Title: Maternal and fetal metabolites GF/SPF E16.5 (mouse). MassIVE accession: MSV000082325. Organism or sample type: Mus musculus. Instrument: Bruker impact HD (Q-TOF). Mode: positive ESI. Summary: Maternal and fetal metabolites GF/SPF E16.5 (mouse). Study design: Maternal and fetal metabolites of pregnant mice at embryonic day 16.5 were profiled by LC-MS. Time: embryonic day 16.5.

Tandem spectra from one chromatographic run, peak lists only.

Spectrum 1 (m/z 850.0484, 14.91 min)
strong (>30%): 807.9990
medium (5-30%): 850.0474 675.9808 808.9937 809.9826 543.9427 321.9289
weak (<5%): 655.9738 341.4202 489.8522 654.9333 387.8477 563.9521 636.0019 230.9272 678.5135 472.7828 655.9066

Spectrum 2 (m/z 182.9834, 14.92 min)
strong (>30%): 141.9564 97.9684 159.9685 140.9609
medium (5-30%): 131.9726 143.9926 177.9770 179.0433 172.0523 100.9701 160.9702 141.9300 143.9584 163.9822 119.0303 132.9730 160.0048 96.9720

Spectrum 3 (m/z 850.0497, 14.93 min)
strong (>30%): 808.0034
medium (5-30%): 850.0527 808.9904 675.9741 701.5045 245.9380 809.9958 471.9624 701.3188 745.1890 809.0496
weak (<5%): 563.7001 700.5304 487.9692 587.0291 695.9817 711.8488 482.0038

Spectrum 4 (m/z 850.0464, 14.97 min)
strong (>30%): 808.0011 850.0518 675.9946
medium (5-30%): 563.9604 471.9609 359.9465 547.8439 676.9804 523.9695 431.9508 655.9715 236.9591 695.9804 299.9198 383.7823 807.9185 460.9852 583.9621

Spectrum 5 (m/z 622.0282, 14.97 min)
strong (>30%): 622.0264
medium (5-30%): 250.9100 274.9297 285.9515 287.9406 351.9680 171.9554 169.9561 301.8031 229.9490 243.9325 451.3122 329.9574 311.9561 245.9365 247.9951 185.9477 331.9550

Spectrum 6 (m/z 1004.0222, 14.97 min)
strong (>30%): 943.9913
medium (5-30%): 83.0575 921.9931 510.5059 518.7212 915.8745 866.1202 866.2300 340.9086 913.7587 868.7938 877.2109 922.0590 944.9745 634.5260 867.9525 944.5028 473.1048

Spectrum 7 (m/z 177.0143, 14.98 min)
strong (>30%): 98.9751 132.9581 157.9710
medium (5-30%): 116.9829 116.9718 142.9550 115.9601 150.9700 154.9245 134.9988 143.9591 142.0927 153.0197 84.9591 144.9502 128.9815 157.9503 125.0075

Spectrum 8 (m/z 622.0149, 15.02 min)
strong (>30%): 245.9391 499.8336 393.9651 232.9105 290.9263 189.9437 456.0673 289.9419 210.9193 569.6591 147.9569 227.9198 311.2838 475.9954 478.2982 483.9362 514.8610 211.9606
